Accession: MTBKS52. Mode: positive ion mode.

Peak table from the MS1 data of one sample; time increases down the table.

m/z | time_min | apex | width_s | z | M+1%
128.958 | 3.83 | 2.3e1 | 5 | - | -
629.139 | 3.83 | 1.8e1 | 5 | - | -
635.070 | 3.84 | 5.0e1 | 3 | - | -
431.285 | 3.85 | 3.7e1 | 4 | - | -
113.966 | 3.85 | 3.3e1 | 5 | - | -
473.255 | 3.85 | 2.6e1 | 3 | - | -
436.186 | 3.85 | 7.1e0 | 6 | - | -
597.147 | 3.86 | 4.3e1 | 4 | - | -
600.118 | 3.86 | 2.8e1 | 5 | - | -
288.202 | 3.86 | 1.9e1 | 2 | - | -
1201.222 | 3.87 | 1.3e1 | 4 | - | -
600.589 | 3.87 | 1.0e1 | 5 | - | -
987.310 | 3.87 | 6.8e0 | 3 | - | -
757.193 | 3.90 | 3.6e1 | 3 | - | -
100.512 | 3.90 | 7.1e0 | 6 | - | -
458.229 | 3.91 | 4.7e1 | 2 | - | -
627.163 | 3.92 | 4.1e1 | 4 | - | -
463.183 | 3.92 | 3.3e1 | 5 | - | -
649.130 | 3.92 | 2.8e1 | 2 | - | -
177.062 | 3.92 | 1.0e1 | 3 | - | -
401.160 | 3.92 | 9.8e0 | 5 | - | -
115.966 | 3.92 | 7.2e0 | 5 | - | -
546.281 | 3.92 | 6.1e0 | 3 | - | -
442.136 | 3.92 | 3.3e1 | 4 | - | -
644.173 | 3.92 | 3.2e1 | 4 | - | -
1052.283 | 3.92 | 2.5e1 | 2 | - | -
787.213 | 3.95 | 4.9e1 | 3 | - | -
179.067 | 3.96 | 3.0e1 | 3 | - | -
648.263 | 3.96 | 1.5e1 | 3 | - | -
112.019 | 3.96 | 1.4e1 | 6 | - | -
758.238 | 3.97 | 2.5e1 | 3 | - | -
111.021 | 3.97 | 2.5e1 | 7 | - | -
461.263 | 3.97 | 1.9e1 | 3 | - | -
169.977 | 3.97 | 8.1e0 | 3 | - | -
557.254 | 3.98 | 3.8e1 | 3 | - | -
112.958 | 4.00 | 6.1e0 | 5 | - | -
113.968 | 4.01 | 3.8e1 | 9 | - | -
186.959 | 4.01 | 2.3e1 | 4 | - | -
110.020 | 4.02 | 8.1e0 | 5 | - | -
272.115 | 4.03 | 5.1e1 | 3 | - | -
416.242 | 4.03 | 3.0e1 | 3 | - | -
695.147 | 4.03 | 9.0e0 | 4 | - | -
584.616 | 4.04 | 1.3e1 | 3 | - | -
592.124 | 4.05 | 4.1e1 | 4 | - | -
499.112 | 4.05 | 1.0e1 | 4 | - | -
445.119 | 4.06 | 3.2e1 | 4 | - | -
1749.410 | 4.06 | 3.0e1 | 3 | - | -
478.584 | 4.07 | 1.7e1 | 5 | - | -
304.174 | 4.08 | 4.5e1 | 2 | - | -
435.021 | 4.08 | 1.8e1 | 3 | - | -
1299.229 | 4.08 | 1.0e1 | 2 | - | -
787.227 | 4.09 | 4.6e1 | 3 | - | -
592.249 | 4.12 | 2.1e1 | 5 | - | -
130.969 | 4.13 | 2.7e1 | 6 | - | -
641.280 | 4.13 | 8.1e0 | 3 | - | -
587.136 | 4.14 | 4.6e1 | 6 | - | -
603.125 | 4.14 | 2.8e1 | 2 | - | -
1151.303 | 4.15 | 2.9e1 | 4 | - | -
331.557 | 4.15 | 1.6e1 | 3 | - | -
114.973 | 4.15 | 1.2e1 | 4 | - | -
1185.226 | 4.16 | 3.0e1 | 4 | - | -
591.611 | 4.16 | 2.9e1 | 3 | - | -
1748.370 | 4.16 | 2.6e1 | 4 | - | -
620.076 | 4.16 | 2.6e1 | 4 | - | -
502.026 | 4.16 | 7.1e0 | 6 | - | -
664.085 | 4.17 | 4.2e1 | 5 | - | -
330.553 | 4.17 | 2.8e1 | 3 | - | -
594.130 | 4.17 | 1.8e1 | 3 | - | -
901.182 | 4.17 | 1.3e1 | 4 | - | -
598.181 | 4.21 | 4.8e1 | 3 | - | -
634.239 | 4.21 | 4.6e1 | 3 | - | -
459.272 | 4.21 | 1.1e1 | 3 | - | -
102.014 | 4.21 | 7.1e0 | 6 | - | -
177.056 | 4.22 | 2.3e1 | 3 | - | -
373.253 | 4.22 | 1.9e1 | 3 | - | -
592.275 | 4.23 | 2.4e1 | 4 | - | -
186.959 | 4.23 | 2.4e1 | 7 | - | -
158.007 | 4.24 | 1.3e1 | 5 | - | -
128.955 | 4.26 | 3.2e1 | 12 | - | -
169.981 | 4.27 | 9.8e0 | 8 | - | -
617.147 | 4.28 | 5.1e1 | 6 | - | -
650.085 | 4.28 | 4.1e1 | 3 | - | -
598.387 | 4.28 | 3.9e1 | 3 | - | -
1838.426 | 4.28 | 1.9e1 | 2 | - | -
738.078 | 4.28 | 1.2e1 | 4 | - | -
601.891 | 4.28 | 1.0e1 | 4 | - | -
633.128 | 4.29 | 4.1e1 | 3 | - | -
610.265 | 4.29 | 3.2e1 | 5 | - | -
159.970 | 4.30 | 1.0e1 | 4 | - | -
918.405 | 4.30 | 6.3e0 | 5 | - | -
518.213 | 4.30 | 3.1e1 | 4 | - | -
614.152 | 4.30 | 7.1e0 | 4 | - | -
577.163 | 4.31 | 5.2e1 | 7 | - | -
186.962 | 4.31 | 2.1e1 | 7 | - | -
113.967 | 4.33 | 4.6e1 | 17 | - | -
128.951 | 4.33 | 2.7e1 | 4 | - | -
158.002 | 4.33 | 1.2e1 | 6 | - | -
593.157 | 4.34 | 3.8e1 | 5 | - | -
100.510 | 4.34 | 1.0e1 | 7 | - | -
918.363 | 4.34 | 9.1e0 | 4 | - | -
579.186 | 4.35 | 4.9e1 | 3 | - | -
111.021 | 4.35 | 2.9e1 | 6 | - | -
186.958 | 4.35 | 2.4e1 | 4 | - | -
581.150 | 4.35 | 2.0e1 | 3 | - | -
359.233 | 4.35 | 1.8e1 | 4 | - | -
302.208 | 4.35 | 1.7e1 | 3 | - | -
608.957 | 4.36 | 1.2e1 | 3 | - | -
488.109 | 4.36 | 8.3e0 | 3 | - | -
147.046 | 4.38 | 3.2e1 | 2 | - | -
427.045 | 4.38 | 1.9e1 | 2 | - | -
519.219 | 4.38 | 1.7e1 | 3 | - | -
779.194 | 4.39 | 3.8e1 | 4 | - | -
413.083 | 4.40 | 1.2e1 | 5 | - | -
110.017 | 4.40 | 1.0e1 | 4 | - | -
1544.416 | 4.41 | 4.9e1 | 3 | - | -
801.183 | 4.41 | 4.6e1 | 3 | - | -
647.165 | 4.41 | 4.4e1 | 3 | - | -
786.196 | 4.41 | 3.0e1 | 5 | - | -
665.092 | 4.41 | 2.3e1 | 4 | - | -
814.145 | 4.41 | 1.1e1 | 3 | - | -
630.981 | 4.41 | 6.1e0 | 5 | - | -
841.140 | 4.42 | 4.5e1 | 3 | - | -
1465.286 | 4.42 | 4.2e1 | 3 | - | -
840.122 | 4.42 | 4.1e1 | 3 | - | -
373.254 | 4.42 | 3.6e1 | 5 | - | -
485.237 | 4.42 | 1.1e1 | 4 | - | -
1464.290 | 4.43 | 2.8e1 | 4 | - | -
111.024 | 4.45 | 2.7e1 | 6 | - | -
804.430 | 4.46 | 3.4e1 | 5 | - | -
155.032 | 4.46 | 1.6e1 | 4 | - | -
112.963 | 4.46 | 1.0e1 | 6 | - | -
249.115 | 4.46 | 3.2e1 | 3 | - | -
804.772 | 4.46 | 1.9e1 | 4 | - | -
209.082 | 4.46 | 1.7e1 | 4 | - | -
439.266 | 4.46 | 1.2e1 | 5 | - | -
918.424 | 4.46 | 1.0e1 | 5 | - | -
817.242 | 4.46 | 8.1e0 | 6 | - | -
346.239 | 4.47 | 4.1e1 | 3 | - | -
128.957 | 4.48 | 2.8e1 | 6 | - | -
745.227 | 4.48 | 5.1e0 | 4 | - | -
158.002 | 4.49 | 1.9e1 | 11 | - | -
419.155 | 4.49 | 1.0e1 | 5 | - | -
736.749 | 4.50 | 5.1e1 | 4 | 3 | 174
497.224 | 4.50 | 2.1e1 | 4 | - | -
127.043 | 4.50 | 1.2e1 | 4 | - | -
514.909 | 4.51 | 2.0e1 | 4 | - | -
777.096 | 4.52 | 2.7e1 | 4 | - | -
716.162 | 4.52 | 1.8e1 | 4 | - | -
566.162 | 4.52 | 3.7e1 | 2 | - | -
682.149 | 4.52 | 3.3e1 | 3 | - | -
716.151 | 4.52 | 2.2e1 | 4 | - | -
114.973 | 4.52 | 8.6e0 | 12 | - | -
201.127 | 4.53 | 2.4e1 | 5 | - | -
173.126 | 4.53 | 1.6e1 | 2 | - | -
102.015 | 4.53 | 1.1e1 | 4 | - | -
128.952 | 4.54 | 3.2e1 | 8 | - | -
280.179 | 4.55 | 2.8e1 | 4 | - | -
687.184 | 4.55 | 7.1e0 | 4 | - | -
110.020 | 4.56 | 1.0e1 | 6 | - | -
579.177 | 4.57 | 4.9e1 | 4 | - | -
626.198 | 4.57 | 3.4e1 | 5 | - | -
100.514 | 4.57 | 8.1e0 | 8 | - | -
113.966 | 4.58 | 4.3e1 | 8 | - | -
789.212 | 4.58 | 3.3e1 | 3 | - | -
186.962 | 4.58 | 2.6e1 | 7 | - | -
535.132 | 4.58 | 6.1e0 | 3 | - | -
536.230 | 4.59 | 2.9e1 | 4 | - | -
632.324 | 4.59 | 1.6e1 | 3 | - | -
115.969 | 4.59 | 1.2e1 | 12 | - | -
171.114 | 4.59 | 1.1e1 | 4 | - | -
130.970 | 4.60 | 4.6e1 | 24 | - | -
143.117 | 4.60 | 1.5e1 | 3 | - | -
596.180 | 4.63 | 4.8e1 | 4 | - | -
193.091 | 4.63 | 3.7e1 | 3 | - | -
107.071 | 4.63 | 1.4e1 | 3 | - | -
156.967 | 4.63 | 9.1e0 | 5 | - | -
137.064 | 4.64 | 4.6e1 | 4 | - | -
625.176 | 4.64 | 4.1e1 | 7 | - | -
359.144 | 4.64 | 3.6e1 | 3 | - | -
100.514 | 4.64 | 8.1e0 | 8 | - | -
543.190 | 4.65 | 5.2e1 | 3 | - | -
789.213 | 4.66 | 3.4e1 | 3 | - | -
431.259 | 4.66 | 1.4e1 | 4 | - | -
149.022 | 4.67 | 8.1e0 | 2 | - | -
130.972 | 4.68 | 3.8e1 | 5 | - | -
821.257 | 4.68 | 1.4e1 | 5 | - | -
113.967 | 4.69 | 4.5e1 | 5 | - | -
318.192 | 4.69 | 4.3e1 | 3 | - | -
546.120 | 4.69 | 2.1e1 | 5 | - | -
340.075 | 4.73 | 3.4e1 | 5 | - | -
100.509 | 4.73 | 8.0e0 | 9 | - | -
111.023 | 4.74 | 2.9e1 | 8 | - | -
736.391 | 4.74 | 2.5e1 | 6 | - | -
149.029 | 4.74 | 7.1e0 | 3 | - | -
130.968 | 4.74 | 4.4e1 | 10 | - | -
480.130 | 4.75 | 2.0e1 | 4 | - | -
141.962 | 4.77 | 3.8e1 | 24 | - | -
177.057 | 4.77 | 1.3e1 | 3 | - | -
112.962 | 4.77 | 1.1e1 | 4 | - | -
581.166 | 4.78 | 1.0e1 | 4 | - | -
114.977 | 4.79 | 7.5e0 | 5 | - | -
578.160 | 4.79 | 3.1e1 | 3 | - | -
112.019 | 4.80 | 1.6e1 | 4 | - | -
110.019 | 4.80 | 1.2e1 | 4 | - | -
788.241 | 4.80 | 9.1e0 | 5 | - | -
394.203 | 4.82 | 1.6e1 | 3 | - | -
1601.440 | 4.84 | 3.6e1 | 3 | - | -
1656.346 | 4.84 | 1.6e1 | 2 | - | -
815.210 | 4.85 | 1.9e1 | 4 | - | -
1625.341 | 4.85 | 3.3e1 | 4 | - | -
1624.359 | 4.85 | 3.1e1 | 2 | - | -
1263.342 | 4.86 | 5.1e1 | 3 | 1 | 89
793.194 | 4.86 | 4.9e1 | 6 | - | -
1594.372 | 4.86 | 4.9e1 | 5 | - | -
795.136 | 4.86 | 4.5e1 | 5 | - | -
1512.419 | 4.86 | 4.0e1 | 3 | - | -
565.170 | 4.86 | 2.9e1 | 6 | - | -
851.227 | 4.86 | 1.0e1 | 4 | - | -
333.097 | 4.87 | 4.2e1 | 3 | - | -
827.140 | 4.87 | 3.6e1 | 3 | - | -
797.675 | 4.87 | 3.3e1 | 2 | 2 | 115
1543.449 | 4.87 | 3.2e1 | 4 | - | -
1597.373 | 4.87 | 2.0e1 | 5 | - | -
699.182 | 4.87 | 1.0e1 | 5 | - | -
1595.327 | 4.88 | 4.4e1 | 5 | 1 | 70
826.157 | 4.88 | 3.8e1 | 5 | - | -
413.073 | 4.88 | 2.8e1 | 5 | - | -
186.965 | 4.88 | 2.7e1 | 4 | - | -
786.219 | 4.88 | 2.0e1 | 4 | - | -
649.089 | 4.89 | 3.4e1 | 4 | - | -
479.119 | 4.89 | 2.3e1 | 4 | - | -
914.139 | 4.89 | 2.1e1 | 5 | - | -
297.110 | 4.89 | 9.1e0 | 3 | - | -
403.136 | 4.90 | 1.5e1 | 4 | - | -
625.185 | 4.90 | 4.7e1 | 4 | - | -
658.192 | 4.90 | 1.9e1 | 3 | - | -
339.083 | 4.90 | 1.1e1 | 3 | - | -
130.968 | 4.92 | 4.3e1 | 10 | - | -
851.282 | 4.93 | 3.4e1 | 3 | - | -
708.114 | 4.93 | 1.9e1 | 3 | - | -
114.968 | 4.93 | 1.3e1 | 3 | - | -
706.312 | 4.93 | 1.1e1 | 4 | - | -
729.528 | 4.93 | 8.1e0 | 2 | - | -
175.151 | 4.94 | 3.8e1 | 3 | - | -
225.082 | 4.94 | 3.2e1 | 2 | - | -
321.064 | 4.94 | 3.0e1 | 4 | - | -
100.510 | 4.95 | 8.1e0 | 4 | - | -
596.184 | 4.97 | 4.0e1 | 4 | - | -
624.275 | 4.97 | 3.6e1 | 5 | - | -
183.193 | 4.97 | 1.5e1 | 3 | - | -
156.969 | 4.98 | 1.1e1 | 6 | - | -
111.982 | 5.00 | 1.7e1 | 3 | - | -
189.095 | 5.01 | 4.9e1 | 3 | - | -
649.250 | 5.01 | 3.3e1 | 5 | - | -
515.200 | 5.01 | 2.5e1 | 3 | - | -
531.159 | 5.02 | 2.2e1 | 2 | - | -
701.187 | 5.04 | 3.2e1 | 4 | - | -
331.090 | 5.05 | 3.6e1 | 3 | - | -
171.995 | 5.07 | 1.3e1 | 4 | - | -
115.966 | 5.07 | 1.1e1 | 4 | - | -
145.931 | 5.07 | 1.1e1 | 6 | - | -
139.997 | 5.08 | 1.2e1 | 4 | - | -
481.121 | 5.10 | 6.1e0 | 4 | - | -
442.234 | 5.11 | 5.2e1 | 3 | - | -
127.040 | 5.11 | 1.8e1 | 4 | - | -
205.080 | 5.11 | 1.3e1 | 2 | - | -
463.157 | 5.12 | 3.3e1 | 2 | - | -
145.051 | 5.12 | 1.6e1 | 3 | - | -
112.957 | 5.12 | 1.1e1 | 3 | - | -
838.393 | 5.12 | 1.0e1 | 5 | - | -
552.260 | 5.12 | 5.0e1 | 5 | - | -
141.963 | 5.12 | 4.1e1 | 19 | - | -
788.231 | 5.12 | 2.7e1 | 5 | - | -
415.300 | 5.12 | 9.9e0 | 3 | - | -
128.954 | 5.13 | 4.3e1 | 31 | - | -
804.240 | 5.13 | 1.4e1 | 3 | - | -
537.242 | 5.14 | 1.1e1 | 4 | - | -
186.961 | 5.15 | 3.1e1 | 19 | - | -
773.904 | 5.16 | 1.2e1 | 3 | - | -
155.000 | 5.16 | 1.0e1 | 4 | - | -
145.936 | 5.17 | 8.3e0 | 5 | - | -
799.171 | 5.18 | 2.2e1 | 5 | - | -
113.966 | 5.18 | 4.5e1 | 27 | - | -
602.160 | 5.18 | 1.1e1 | 5 | - | -
102.093 | 5.18 | 6.1e0 | 7 | - | -
601.189 | 5.19 | 3.4e1 | 4 | - | -
565.162 | 5.19 | 1.3e1 | 6 | - | -
323.129 | 5.21 | 2.0e1 | 3 | - | -
659.198 | 5.21 | 1.9e1 | 3 | - | -
115.966 | 5.21 | 1.3e1 | 6 | - | -
209.153 | 5.22 | 1.7e1 | 5 | - | -
105.035 | 5.23 | 2.9e1 | 2 | - | -
550.244 | 5.23 | 2.7e1 | 5 | - | -
331.087 | 5.23 | 4.2e1 | 4 | - | -
158.007 | 5.25 | 2.2e1 | 6 | - | -
945.830 | 5.25 | 1.0e1 | 3 | - | -
877.173 | 5.26 | 9.1e0 | 5 | - | -
143.964 | 5.27 | 7.1e0 | 5 | - | -
592.062 | 5.28 | 4.7e1 | 4 | - | -
523.255 | 5.28 | 2.3e1 | 5 | - | -
1241.403 | 5.29 | 3.6e1 | 2 | - | -
766.293 | 5.29 | 1.7e1 | 5 | - | -
757.200 | 5.29 | 4.9e1 | 4 | - | -
1531.324 | 5.29 | 4.6e1 | 3 | - | -
469.053 | 5.29 | 3.3e1 | 3 | - | -
1007.238 | 5.29 | 2.4e1 | 4 | - | -
330.083 | 5.29 | 1.9e1 | 3 | - | -
1042.182 | 5.29 | 1.4e1 | 3 | - | -
525.134 | 5.30 | 2.6e1 | 6 | - | -
565.179 | 5.30 | 1.6e1 | 4 | - | -
546.063 | 5.31 | 1.4e1 | 3 | - | -
112.955 | 5.31 | 1.0e1 | 7 | - | -
492.403 | 5.31 | 9.1e0 | 4 | - | -
999.240 | 5.32 | 3.8e1 | 3 | 1 | 61
154.993 | 5.33 | 1.6e1 | 7 | - | -
802.223 | 5.34 | 2.2e1 | 4 | - | -
301.073 | 5.34 | 8.1e0 | 3 | - | -
266.065 | 5.34 | 3.3e1 | 4 | - | -
727.422 | 5.34 | 6.1e0 | 5 | - | -
141.963 | 5.35 | 3.7e1 | 5 | - | -
112.017 | 5.35 | 2.0e1 | 7 | - | -
149.136 | 5.36 | 2.5e1 | 4 | - | -
145.933 | 5.37 | 1.4e1 | 6 | - | -
100.514 | 5.37 | 1.2e1 | 7 | - | -
159.970 | 5.37 | 1.1e1 | 3 | - | -
169.975 | 5.37 | 9.5e0 | 5 | - | -
401.156 | 5.37 | 8.1e0 | 5 | - | -
836.256 | 5.39 | 2.8e1 | 3 | - | -
114.968 | 5.39 | 9.1e0 | 5 | - | -
801.233 | 5.40 | 1.9e1 | 5 | - | -
130.008 | 5.40 | 9.1e0 | 4 | - | -
141.961 | 5.42 | 3.8e1 | 5 | - | -
683.198 | 5.43 | 8.1e0 | 4 | - | -
186.962 | 5.44 | 3.3e1 | 12 | - | -
154.998 | 5.45 | 1.2e1 | 6 | - | -
100.510 | 5.46 | 1.0e1 | 7 | - | -
110.022 | 5.47 | 1.3e1 | 6 | - | -
175.151 | 5.48 | 2.7e1 | 3 | - | -
875.226 | 5.50 | 8.1e0 | 5 | - | -
771.205 | 5.51 | 3.9e1 | 4 | - | -
111.986 | 5.52 | 1.6e1 | 6 | - | -
711.186 | 5.54 | 1.9e1 | 5 | - | -
788.144 | 5.54 | 1.2e1 | 3 | - | -
509.129 | 5.55 | 1.2e1 | 2 | - | -
113.966 | 5.56 | 5.0e1 | 29 | - | -
793.203 | 5.56 | 1.6e1 | 2 | - | -
803.251 | 5.56 | 1.5e1 | 4 | - | -
128.956 | 5.57 | 5.0e1 | 6 | - | -
823.249 | 5.57 | 1.6e1 | 4 | - | -
114.974 | 5.57 | 1.0e1 | 8 | - | -
715.196 | 5.58 | 4.7e1 | 6 | - | -
102.088 | 5.58 | 7.1e0 | 6 | - | -
772.250 | 5.61 | 1.2e1 | 4 | - | -
110.016 | 5.61 | 1.1e1 | 4 | - | -
128.953 | 5.62 | 4.7e1 | 13 | - | -
491.122 | 5.62 | 1.8e1 | 4 | - | -
641.181 | 5.62 | 1.1e1 | 3 | - | -
111.986 | 5.63 | 1.7e1 | 4 | - | -
143.962 | 5.63 | 1.1e1 | 4 | - | -
115.973 | 5.63 | 1.1e1 | 4 | - | -
159.968 | 5.64 | 9.1e0 | 6 | - | -
787.263 | 5.65 | 1.7e1 | 6 | - | -
115.966 | 5.65 | 8.1e0 | 5 | - | -
800.212 | 5.67 | 1.3e1 | 3 | - | -
949.303 | 5.67 | 9.1e0 | 5 | - | -
112.016 | 5.68 | 2.2e1 | 8 | - | -
997.309 | 5.68 | 1.9e1 | 5 | - | -
516.266 | 5.70 | 1.1e1 | 4 | - | -
741.213 | 5.72 | 3.4e1 | 4 | - | -
112.019 | 5.72 | 1.8e1 | 5 | - | -
186.959 | 5.73 | 3.8e1 | 12 | - | -
456.249 | 5.75 | 1.5e1 | 3 | - | -
580.133 | 5.75 | 1.4e1 | 4 | - | -
330.080 | 5.76 | 3.0e1 | 4 | - | -
983.366 | 5.79 | 3.2e1 | 6 | - | -
110.018 | 5.79 | 1.4e1 | 9 | - | -
171.999 | 5.79 | 1.2e1 | 5 | - | -
154.998 | 5.80 | 1.9e1 | 5 | - | -
1219.493 | 5.80 | 7.1e0 | 4 | - | -
407.174 | 5.81 | 1.2e1 | 3 | - | -
111.984 | 5.83 | 1.4e1 | 4 | - | -
219.109 | 5.83 | 3.7e1 | 4 | - | -
306.024 | 5.87 | 2.3e1 | 3 | - | -
493.139 | 5.87 | 1.6e1 | 5 | - | -
156.981 | 5.87 | 1.1e1 | 4 | - | -
121.032 | 5.88 | 2.3e1 | 4 | - | -
329.990 | 5.89 | 5.0e1 | 3 | - | -
171.149 | 5.89 | 1.8e1 | 4 | - | -
689.219 | 5.90 | 4.7e1 | 4 | 1 | 41
775.205 | 5.90 | 2.4e1 | 4 | - | -
832.230 | 5.91 | 1.3e1 | 3 | - | -
527.164 | 5.93 | 3.2e1 | 5 | - | -
982.989 | 5.93 | 3.1e1 | 3 | - | -
171.997 | 5.93 | 1.5e1 | 9 | - | -
659.199 | 5.94 | 3.5e1 | 4 | - | -
182.990 | 5.94 | 1.5e1 | 6 | - | -
1278.676 | 5.94 | 1.1e1 | 5 | - | -
745.190 | 5.96 | 3.5e1 | 5 | - | -
110.019 | 5.96 | 1.7e1 | 3 | - | -
100.512 | 5.96 | 1.2e1 | 4 | - | -
